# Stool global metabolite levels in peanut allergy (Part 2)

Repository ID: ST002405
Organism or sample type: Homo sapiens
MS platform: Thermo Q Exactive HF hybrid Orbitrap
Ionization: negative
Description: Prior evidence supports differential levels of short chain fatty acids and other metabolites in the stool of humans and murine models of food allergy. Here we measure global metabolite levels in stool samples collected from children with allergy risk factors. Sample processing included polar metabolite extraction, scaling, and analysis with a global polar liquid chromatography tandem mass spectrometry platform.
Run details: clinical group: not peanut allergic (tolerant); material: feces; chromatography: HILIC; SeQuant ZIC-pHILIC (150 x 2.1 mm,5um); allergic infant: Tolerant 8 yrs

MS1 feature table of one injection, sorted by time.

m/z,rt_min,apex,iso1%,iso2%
218.078,10.88,8.5e4,-,-
240.051,10.88,7.6e4,-,-
250.093,10.88,7.2e4,-,-
231.051,10.88,7.2e4,-,-
284.125,10.88,6.6e4,-,-
299.034,10.88,6.4e4,-,-
303.125,10.88,5.9e4,-,-
207.033,10.88,4.4e4,-,-
209.056,10.88,3.9e4,-,-
110.024,10.91,2.0e5,-,-
128.526,10.91,1.2e5,-,-
129.055,10.91,8.1e4,-,-
290.034,10.91,7.3e4,-,-
230.067,10.93,2.4e5,13,-
153.019,10.93,2.2e5,8,-
123.061,10.93,2.2e5,-,-
243.051,10.93,4.9e4,-,-
130.050,10.95,8.4e4,-,-
85.028,10.95,6.9e4,-,-
128.035,10.95,5.6e4,-,-
257.078,10.95,5.1e4,-,-
199.061,10.95,4.4e4,-,-
334.125,10.97,1.7e5,-,-
202.035,10.97,9.3e4,-,-
213.040,10.97,5.5e4,-,-
98.024,10.97,5.1e4,-,-
176.043,10.97,4.7e4,-,-
280.104,11.00,1.5e5,-,-
203.075,11.00,6.2e4,-,-
161.081,11.00,6.2e4,-,-
217.119,11.00,4.9e4,-,-
103.050,11.00,4.5e4,-,-
173.045,11.02,2.3e5,-,-
99.044,11.02,1.0e5,-,-
212.056,11.02,6.2e4,-,-
111.019,11.02,5.1e4,-,-
95.013,11.02,4.6e4,-,-
160.061,11.02,4.4e4,-,-
122.503,11.05,1.1e5,-,-
123.061,11.05,8.7e4,-,-
95.979,11.05,7.7e4,-,-
227.023,11.05,6.8e4,-,-
91.039,11.05,5.7e4,-,-
281.125,11.05,5.4e4,-,-
343.136,11.05,5.1e4,-,-
146.056,11.06,9.0e4,-,-
383.100,11.06,6.9e4,-,-
318.096,11.06,6.7e4,-,-
165.057,11.06,6.0e4,-,-
190.071,11.06,5.4e4,-,-
478.168,11.06,4.9e4,-,-
93.018,11.06,4.0e4,-,-
111.019,11.09,4.9e4,-,-
195.001,11.09,4.6e4,-,-
166.054,11.11,1.3e5,-,-
404.104,11.11,8.3e4,-,-
161.008,11.11,7.8e4,-,-
187.024,11.11,5.1e4,-,-
202.083,11.13,1.7e5,-,-
311.098,11.13,1.6e5,15,-
211.082,11.13,1.4e5,-,-
115.076,11.13,1.1e5,-,-
259.057,11.13,9.9e4,-,-
171.029,11.13,8.2e4,-,-
229.083,11.13,7.8e4,-,-
309.109,11.13,7.6e4,-,-
129.055,11.13,6.7e4,-,-
128.071,11.13,6.7e4,-,-
235.170,11.13,5.8e4,-,-
236.077,11.13,5.3e4,-,-
185.045,11.13,5.0e4,-,-
284.027,11.13,4.5e4,-,-
325.103,11.13,4.4e4,-,-
260.089,11.13,4.1e4,-,-
123.000,11.16,1.6e5,-,-
587.129,11.16,1.3e5,24,-
96.969,11.16,1.2e5,-,-
262.039,11.16,1.1e5,-,-
485.151,11.16,1.0e5,-,-
200.014,11.16,8.7e4,-,-
203.067,11.16,8.4e4,-,-
248.077,11.16,8.3e4,-,-
286.056,11.16,7.1e4,-,-
413.130,11.16,5.2e4,-,-
242.013,11.16,4.8e4,-,-
245.078,11.16,4.4e4,-,-
435.082,11.16,3.9e4,-,-
195.101,11.16,3.9e4,-,-
299.136,11.16,3.9e4,-,-
165.055,11.18,1.1e5,-,-
92.046,11.18,8.8e4,-,-
91.039,11.18,5.7e4,-,-
203.056,11.20,9.6e4,-,-
569.118,11.20,9.5e4,32,-
232.005,11.20,6.9e4,-,-
90.027,11.20,6.5e4,-,-
228.051,11.20,6.5e4,-,-
114.055,11.20,6.3e4,-,-
103.998,11.20,6.1e4,-,-
515.107,11.20,6.0e4,-,-
156.066,11.20,5.6e4,-,-
332.083,11.20,5.4e4,-,-
242.013,11.20,5.0e4,-,-
249.097,11.20,4.4e4,-,-
244.082,11.20,4.1e4,-,-
387.152,11.23,1.2e5,-,-
153.016,11.23,9.5e4,-,-
225.061,11.23,8.7e4,-,-
121.977,11.23,7.5e4,-,-
89.008,11.23,6.6e4,-,-
131.045,11.23,6.4e4,-,-
266.994,11.23,5.6e4,-,-
111.008,11.23,5.4e4,-,-
257.078,11.23,5.1e4,-,-
173.009,11.23,5.0e4,-,-
179.012,11.23,4.9e4,-,-
199.006,11.23,4.6e4,-,-
233.154,11.23,4.4e4,-,-
293.099,11.23,4.2e4,-,-
355.089,11.23,4.2e4,-,-
257.066,11.25,2.1e5,-,-
425.076,11.25,1.1e5,-,-
190.017,11.25,7.8e4,-,-
115.039,11.25,7.7e4,-,-
269.114,11.25,7.0e4,-,-
264.109,11.25,5.5e4,-,-
123.901,11.25,4.7e4,-,-
245.081,11.27,1.6e5,-,-
189.040,11.27,1.2e5,-,-
190.018,11.27,1.1e5,-,-
115.075,11.27,9.9e4,-,-
85.028,11.27,9.6e4,-,-
201.037,11.27,9.3e4,-,-
90.027,11.27,8.7e4,-,-
285.072,11.27,8.3e4,-,-
246.062,11.27,7.6e4,-,-
88.054,11.27,7.1e4,-,-
117.018,11.27,6.5e4,-,-
215.115,11.27,6.0e4,-,-
185.002,11.27,5.5e4,-,-
367.081,11.27,4.9e4,-,-
243.055,11.27,4.7e4,-,-
188.092,11.27,4.6e4,-,-
139.039,11.27,4.5e4,-,-
211.035,11.27,4.1e4,-,-
304.104,11.27,4.1e4,-,-
457.137,11.27,4.0e4,-,-
87.008,11.29,2.4e5,-,-
141.016,11.29,1.8e5,-,-
149.045,11.29,1.5e5,-,-
226.039,11.29,1.5e5,-,-
257.125,11.29,1.2e5,-,-
260.077,11.29,1.0e5,-,-
345.141,11.29,9.1e4,-,-
529.158,11.29,7.9e4,-,-
129.055,11.29,7.5e4,-,-
89.038,11.29,6.8e4,-,-
326.109,11.29,6.6e4,-,-
111.019,11.29,6.5e4,-,-
381.102,11.29,6.4e4,-,-
375.152,11.29,5.5e4,-,-
184.061,11.29,5.0e4,-,-
355.125,11.29,4.4e4,-,-
93.000,11.29,4.3e4,-,-
370.026,11.29,4.2e4,-,-
262.093,11.29,4.2e4,-,-
124.032,11.31,2.5e5,-,-
352.129,11.31,2.1e5,-,-
406.102,11.31,1.1e5,-,-
170.045,11.31,1.0e5,-,-
190.060,11.31,8.5e4,-,-
275.023,11.31,7.4e4,-,-
186.051,11.31,6.7e4,-,-
239.077,11.31,6.2e4,-,-
95.013,11.31,6.1e4,-,-
89.009,11.31,5.3e4,-,-
269.067,11.31,4.9e4,-,-
147.049,11.31,4.4e4,-,-
288.066,11.31,4.1e4,-,-
248.023,11.33,7.9e4,-,-
206.010,11.33,6.7e4,-,-
290.088,11.33,6.2e4,-,-
157.050,11.33,6.2e4,-,-
241.035,11.33,5.0e4,-,-
242.187,11.33,5.0e4,-,-
283.104,11.33,4.7e4,-,-
232.028,11.33,4.7e4,-,-
237.124,11.33,4.5e4,-,-
512.162,11.33,4.5e4,-,-
125.024,11.33,4.4e4,-,-
289.140,11.37,2.8e5,14,-
288.120,11.37,2.1e5,-,-
243.018,11.37,1.3e5,-,-
394.102,11.37,1.2e5,-,-
233.103,11.37,7.6e4,-,-
102.055,11.37,7.5e4,-,-
368.119,11.37,7.1e4,-,-
530.172,11.37,6.7e4,-,-
124.335,11.37,4.8e4,-,-
123.679,11.37,4.8e4,-,-
261.109,11.37,4.4e4,-,-
155.034,11.37,4.0e4,-,-
125.006,11.39,1.5e5,-,-
267.099,11.39,1.4e5,-,-
79.956,11.39,6.9e4,-,-
91.039,11.39,6.4e4,-,-
326.052,11.39,6.3e4,-,-
135.044,11.39,5.6e4,-,-
364.092,11.39,5.0e4,-,-
189.053,11.39,4.7e4,-,-
181.014,11.39,4.5e4,-,-
343.081,11.39,4.2e4,-,-
107.521,11.39,4.2e4,-,-
271.004,11.41,2.6e5,-,-
188.102,11.41,2.3e5,-,-
188.011,11.41,1.4e5,-,-
209.045,11.41,4.2e4,-,-
83.494,11.41,3.9e4,-,-
313.071,11.44,2.5e5,11,-
210.040,11.44,1.9e5,-,-
79.956,11.44,9.3e4,-,-
149.986,11.44,7.6e4,-,-
125.004,11.44,5.8e4,-,-
129.055,11.44,5.6e4,-,-
93.523,11.44,5.0e4,-,-
163.999,11.46,2.6e5,-,-
167.997,11.46,2.2e5,-,-
207.989,11.46,2.0e5,-,-
102.055,11.46,8.6e4,-,-
436.113,11.46,8.0e4,-,-
149.045,11.46,6.1e4,-,-
157.050,11.46,4.8e4,-,-
288.072,11.46,3.9e4,-,-
118.050,11.48,7.5e4,-,-
117.018,11.48,5.4e4,-,-
155.034,11.48,4.4e4,-,-
243.062,11.48,4.2e4,-,-
204.087,11.48,4.1e4,-,-
204.051,11.50,2.7e5,10,-
175.024,11.50,2.1e5,-,-
249.061,11.50,1.7e5,12,-
304.115,11.50,1.0e5,-,-
232.046,11.50,8.9e4,-,-
96.969,11.50,8.8e4,-,-
161.056,11.50,8.8e4,-,-
261.073,11.50,8.0e4,-,-
383.043,11.50,6.8e4,-,-
202.072,11.50,6.1e4,-,-
167.043,11.50,5.5e4,-,-
129.091,11.50,5.5e4,-,-
85.028,11.50,5.0e4,-,-
136.040,11.50,4.9e4,-,-
133.050,11.50,4.5e4,-,-
183.029,11.50,4.2e4,-,-
123.901,11.50,4.0e4,-,-
315.131,11.53,1.8e5,-,-
295.094,11.53,8.2e4,-,-
96.976,11.53,7.4e4,-,-
321.130,11.53,6.3e4,-,-
144.077,11.53,5.9e4,-,-
111.019,11.53,5.7e4,-,-
286.060,11.53,4.7e4,-,-
219.051,11.55,7.2e4,-,-
329.030,11.55,5.2e4,-,-
255.051,11.55,4.0e4,-,-
301.104,11.55,3.9e4,-,-
164.071,11.57,2.5e5,8,-
101.023,11.57,1.7e5,-,-
235.046,11.57,1.2e5,-,-
171.138,11.57,9.3e4,-,-
125.006,11.57,6.5e4,-,-
159.066,11.57,6.1e4,-,-
177.082,11.57,5.4e4,-,-
94.029,11.57,4.3e4,-,-
178.071,11.57,4.3e4,-,-
76.969,11.60,6.4e4,-,-
326.109,11.60,4.0e4,-,-
188.104,11.62,1.5e5,-,-
115.075,11.62,1.1e5,-,-
340.125,11.62,7.9e4,-,-
94.963,11.62,6.7e4,-,-
114.055,11.62,5.6e4,-,-
270.062,11.62,5.4e4,-,-
103.998,11.62,5.0e4,-,-
215.056,11.64,1.8e5,-,-
211.024,11.64,9.2e4,-,-
293.042,11.64,7.6e4,-,-
145.050,11.64,6.7e4,-,-
271.061,11.64,5.6e4,-,-
243.051,11.64,5.5e4,-,-
258.007,11.64,5.2e4,-,-
373.209,11.64,4.2e4,-,-
173.056,11.66,1.8e5,-,-
228.051,11.66,6.5e4,-,-
111.019,11.66,5.7e4,-,-
94.997,11.66,5.1e4,-,-
291.048,11.66,4.3e4,-,-
279.072,11.66,4.2e4,-,-
177.083,11.66,4.1e4,-,-
137.024,11.66,4.0e4,-,-
95.979,11.68,1.2e5,10,-
96.976,11.68,7.8e4,-,-
309.109,11.68,7.7e4,-,-
94.963,11.68,7.1e4,-,-
273.062,11.68,5.9e4,-,-
199.024,11.68,5.8e4,-,-
111.006,11.68,5.8e4,-,-
144.066,11.68,5.1e4,-,-
176.997,11.68,4.7e4,-,-
354.086,11.68,4.4e4,-,-
488.162,11.71,2.0e5,26,-
234.062,11.71,1.8e5,-,-
453.101,11.71,1.4e5,-,-
160.061,11.71,1.0e5,-,-
110.963,11.71,9.8e4,-,-
244.046,11.71,9.3e4,-,-
223.027,11.71,8.0e4,-,-
124.039,11.71,7.2e4,-,-
303.072,11.71,6.5e4,-,-
92.020,11.71,6.3e4,-,-
131.007,11.71,6.0e4,-,-
196.061,11.71,5.5e4,-,-
343.124,11.71,5.5e4,-,-
492.183,11.71,5.4e4,-,-
103.998,11.71,5.1e4,-,-
256.093,11.71,5.0e4,-,-
435.090,11.71,4.4e4,-,-
143.070,11.71,4.4e4,-,-
316.115,11.71,4.2e4,-,-
470.151,11.73,1.2e5,-,-
96.968,11.73,1.1e5,-,-
101.023,11.73,1.1e5,-,-
416.141,11.73,1.1e5,-,-
293.099,11.73,8.8e4,-,-
278.088,11.73,5.4e4,-,-
315.081,11.75,2.8e5,6,-
217.035,11.75,2.3e5,-,-
225.007,11.75,1.7e5,-,-
113.023,11.75,1.2e5,-,-
269.088,11.75,1.1e5,-,-
188.962,11.75,8.9e4,-,-
176.056,11.75,8.7e4,-,-
188.067,11.75,7.8e4,-,-
190.035,11.75,7.3e4,-,-
357.104,11.75,6.1e4,-,-
146.465,11.75,5.2e4,-,-
278.034,11.75,5.1e4,-,-
248.040,11.75,4.6e4,-,-
321.082,11.75,4.6e4,-,-
173.093,11.78,1.7e5,-,-
193.017,11.78,1.5e5,-,-
205.071,11.78,1.4e5,-,-
207.050,11.78,1.0e5,-,-
280.020,11.78,9.7e4,-,-
357.076,11.78,8.7e4,-,-
280.104,11.78,8.1e4,-,-
305.034,11.78,6.8e4,-,-
90.027,11.78,6.7e4,-,-
198.040,11.78,5.9e4,-,-
222.977,11.78,5.7e4,-,-
145.627,11.78,5.5e4,-,-
112.039,11.78,5.4e4,-,-
186.025,11.78,4.8e4,-,-
233.154,11.78,4.3e4,-,-
337.063,11.78,4.2e4,-,-
286.033,11.78,4.2e4,-,-
381.081,11.78,4.1e4,-,-
273.073,11.78,4.1e4,-,-
159.029,11.80,1.7e5,-,-
147.042,11.80,1.1e5,-,-
202.003,11.80,1.0e5,-,-
175.037,11.80,8.8e4,-,-
91.039,11.80,7.7e4,-,-
182.045,11.80,7.1e4,-,-
124.040,11.80,7.0e4,-,-
374.156,11.80,7.0e4,-,-
117.018,11.80,6.2e4,-,-
231.062,11.80,5.9e4,-,-
208.020,11.80,5.2e4,-,-
123.901,11.80,4.4e4,-,-
314.099,11.80,3.9e4,-,-
145.982,11.80,3.9e4,-,-
229.035,11.82,1.6e5,-,-
274.057,11.82,1.5e5,-,-
344.110,11.82,7.9e4,-,-
91.039,11.82,6.8e4,-,-
94.996,11.82,6.7e4,-,-
131.061,11.82,6.1e4,-,-
156.029,11.82,5.8e4,-,-
498.147,11.82,5.3e4,-,-
173.497,11.82,5.1e4,-,-
90.026,11.82,4.9e4,-,-
196.022,11.82,4.8e4,-,-
186.574,11.82,4.5e4,-,-
105.935,11.82,4.2e4,-,-
85.028,11.82,4.1e4,-,-
125.035,11.82,4.0e4,-,-
159.029,11.85,1.9e5,-,-
114.018,11.85,8.1e4,-,-
115.039,11.85,7.4e4,-,-
